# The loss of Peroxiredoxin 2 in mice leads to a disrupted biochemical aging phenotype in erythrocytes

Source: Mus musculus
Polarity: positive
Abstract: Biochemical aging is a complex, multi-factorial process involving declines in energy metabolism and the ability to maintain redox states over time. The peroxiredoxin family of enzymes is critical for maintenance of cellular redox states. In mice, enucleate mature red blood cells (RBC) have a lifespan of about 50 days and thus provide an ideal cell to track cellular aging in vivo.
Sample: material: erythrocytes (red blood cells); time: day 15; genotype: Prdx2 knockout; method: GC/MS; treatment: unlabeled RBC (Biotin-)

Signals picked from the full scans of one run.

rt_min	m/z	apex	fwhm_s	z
9.70	95.8	9.5e4	1	-
9.71	132.9	7.6e4	1	-
9.71	281.1	7.9e4	2	-
9.72	269.5	2.3e5	1	-
9.72	114.6	1.2e5	1	-
9.72	267.1	1.1e5	2	-
9.72	71.2	3.1e5	1	-
9.72	144.2	3.0e5	1	-
9.72	81.1	2.9e5	1	-
9.72	269.0	2.7e5	2	-
9.72	83.2	2.7e5	2	-
9.72	243.3	2.6e5	1	-
9.72	59.1	2.5e5	1	-
9.72	70.0	2.3e5	1	-
9.72	58.1	1.9e5	1	-
9.72	187.2	1.8e5	1	-
9.72	111.1	1.6e5	1	-
9.72	54.1	1.4e5	2	-
9.72	84.2	1.3e5	1	-
9.72	105.0	1.2e5	1	-
9.72	257.2	1.2e5	1	1
9.72	171.2	1.2e5	1	-
9.72	170.8	1.2e5	2	-
9.72	268.3	1.1e5	1	-
9.72	79.2	1.1e5	1	-
9.72	85.1	1.0e5	2	-
9.72	60.1	1.0e5	2	-
9.72	97.4	9.0e4	2	-
9.72	86.2	8.7e4	2	-
9.72	286.3	8.5e4	2	-
9.72	53.2	8.2e4	1	-
9.72	112.2	7.4e4	2	-
9.72	156.2	6.9e4	1	-
9.72	188.3	6.4e4	2	-
9.73	128.2	2.9e5	1	-
9.73	97.1	2.8e5	1	-
9.73	143.1	2.6e5	1	-
9.73	98.1	2.2e5	2	-
9.73	185.3	2.1e5	1	-
9.73	99.2	1.6e5	1	-
9.73	159.2	1.6e5	1	1
9.73	115.1	1.5e5	2	-
9.73	89.1	1.5e5	1	-
9.73	68.2	1.4e5	1	-
9.73	96.2	1.1e5	2	-
9.73	109.1	1.1e5	1	-
9.73	134.1	8.5e4	1	-
9.73	93.1	8.5e4	1	-
9.73	91.1	8.1e4	2	-
9.73	82.0	7.9e4	1	-
9.73	266.3	7.6e4	2	-
9.73	138.2	6.7e4	2	-
9.73	205.3	6.3e4	3	-
9.74	206.0	8.0e4	2	-
9.75	221.1	7.1e4	1	-
9.75	356.3	6.7e4	1	-
9.75	315.2	1.3e5	1	-
9.75	101.1	1.1e5	2	-
9.75	191.1	9.4e4	2	-
9.75	210.6	8.6e4	1	-
9.75	209.2	7.6e4	4	-
9.75	218.1	6.4e4	1	-
9.75	103.1	1.3e5	1	-
9.75	211.1	1.3e5	1	-
9.75	149.2	1.1e5	1	-
9.75	148.0	1.1e5	2	-
9.75	193.1	7.9e4	1	-
9.75	219.1	6.8e4	1	-
9.75	387.3	6.4e4	1	-
9.81	72.3	1.0e5	2	-
9.81	220.9	7.3e4	1	-
9.81	71.6	7.1e4	1	-
9.82	341.0	6.7e4	1	-
9.82	208.1	1.6e5	2	-
9.83	330.4	1.4e5	2	-
9.83	209.1	8.6e4	3	-
9.83	346.1	7.2e4	2	-
9.84	331.2	2.5e5	1	-
9.84	346.4	1.4e5	2	1
9.84	281.1	8.6e4	4	-
9.84	268.9	8.3e4	2	-
9.84	333.3	7.5e4	1	-
9.84	315.1	7.4e4	1	-
9.84	250.7	6.4e4	1	-
9.84	332.2	1.3e5	1	-
9.84	252.0	9.5e4	2	-
9.84	329.9	9.2e4	2	-
9.84	269.3	9.0e4	1	-
9.84	119.0	8.6e4	2	-
9.84	195.1	8.3e4	2	-
9.84	254.0	2.2e5	2	-
9.84	131.2	1.1e5	2	-
9.84	91.1	9.7e4	2	-
9.84	86.0	7.8e4	1	-
9.84	301.1	7.8e4	1	-
9.84	149.3	6.5e4	2	-
9.84	139.3	6.4e4	2	-
9.84	153.4	6.4e4	2	-
9.85	245.2	1.9e5	1	-
9.85	149.0	1.6e5	2	-
9.85	154.4	1.6e5	2	-
9.85	74.0	1.5e5	2	-
9.85	203.2	1.3e5	1	-
9.85	146.1	1.3e5	2	-
9.85	128.1	1.2e5	2	-
9.85	132.6	8.1e4	2	-
9.85	229.2	8.1e4	2	-
9.85	246.2	7.4e4	1	-
9.85	115.1	6.9e4	1	-
9.85	145.2	6.9e4	2	-
9.85	116.0	6.3e4	3	-
9.85	72.3	2.1e5	1	-
9.85	148.1	1.2e5	1	-
9.85	133.2	1.0e5	1	-
9.85	126.1	8.7e4	2	-
9.85	59.1	7.8e4	1	-
9.86	299.1	8.9e4	1	-
9.89	76.0	6.3e4	1	-
9.89	206.3	7.8e4	2	-
9.90	299.2	1.2e5	1	-
9.90	300.2	6.5e4	1	-
9.90	282.2	6.3e4	2	-
9.90	74.0	6.3e4	3	-
9.91	174.3	8.0e4	1	-
9.91	72.3	7.7e4	2	-
9.92	77.0	8.3e4	5	-
9.92	253.2	1.1e5	1	-
9.96	206.0	6.5e4	2	-
9.97	281.3	7.3e4	2	-
9.97	281.0	8.2e4	2	-
9.98	75.2	1.2e5	2	-
9.98	312.3	1.0e5	2	1
9.99	209.1	1.2e5	2	-
9.99	237.1	7.7e4	1	1
10.01	96.2	6.3e4	4	-
10.01	281.2	1.3e5	3	-
10.01	282.2	8.6e4	2	-
10.02	168.2	6.9e4	2	-
10.03	76.8	6.8e4	1	-
10.04	299.2	2.6e5	1	-
10.04	102.0	2.1e5	1	-
10.04	124.2	2.0e5	1	-
10.04	203.3	1.7e5	2	-
10.04	303.2	1.7e5	1	1
10.04	191.1	1.6e5	2	1
10.04	230.2	1.6e5	1	1
10.04	70.1	1.4e5	1	-
10.04	160.2	1.4e5	1	-
10.04	125.9	1.3e5	2	-
10.04	330.2	1.1e5	2	-
10.04	163.2	1.1e5	2	-
10.04	118.0	1.1e5	2	-
10.04	357.2	1.1e5	1	-
10.04	298.8	9.5e4	2	-
10.04	90.0	8.9e4	1	-
10.04	87.1	8.2e4	2	-
10.04	193.3	7.9e4	1	-
10.04	239.2	7.5e4	1	-
10.04	204.2	7.3e4	2	-
10.04	129.3	7.0e4	2	-
10.04	297.7	6.9e4	2	-
10.04	154.9	6.8e4	1	-
10.04	144.9	6.7e4	2	-
10.04	237.7	6.6e4	2	-
10.04	84.2	6.4e4	2	-
10.04	93.0	6.4e4	2	-
10.04	63.0	6.4e4	1	-
10.04	224.4	2.8e5	2	-
10.04	149.2	2.3e5	1	1
10.04	89.0	2.2e5	1	-
10.04	117.1	2.2e5	1	-
10.04	58.1	2.1e5	1	-
10.04	71.1	2.1e5	1	-
10.04	210.1	1.9e5	1	-
10.04	328.2	1.9e5	1	1
10.04	86.1	1.9e5	1	-
10.04	57.1	1.9e5	1	-
10.04	196.1	1.8e5	1	1
10.04	91.0	1.8e5	1	-
10.04	203.0	1.8e5	1	-
10.04	116.1	1.6e5	1	-
10.04	174.2	1.5e5	1	-
10.04	222.3	1.4e5	1	-
10.04	223.7	1.4e5	2	-
10.04	238.1	1.4e5	1	-
10.04	175.2	1.4e5	1	-
10.04	213.3	1.3e5	1	-
10.04	115.0	1.2e5	1	-
10.04	158.1	1.1e5	2	-
10.04	98.2	9.9e4	2	-
10.04	176.1	9.8e4	1	-
10.04	134.2	9.2e4	1	-
10.04	129.1	8.5e4	3	-
10.04	223.1	8.4e4	1	-
10.04	194.1	8.2e4	1	-
10.04	128.2	8.0e4	2	-
10.04	64.9	7.9e4	1	-
10.04	55.2	7.8e4	1	-
10.04	163.0	7.7e4	2	-
10.04	84.0	7.6e4	2	-
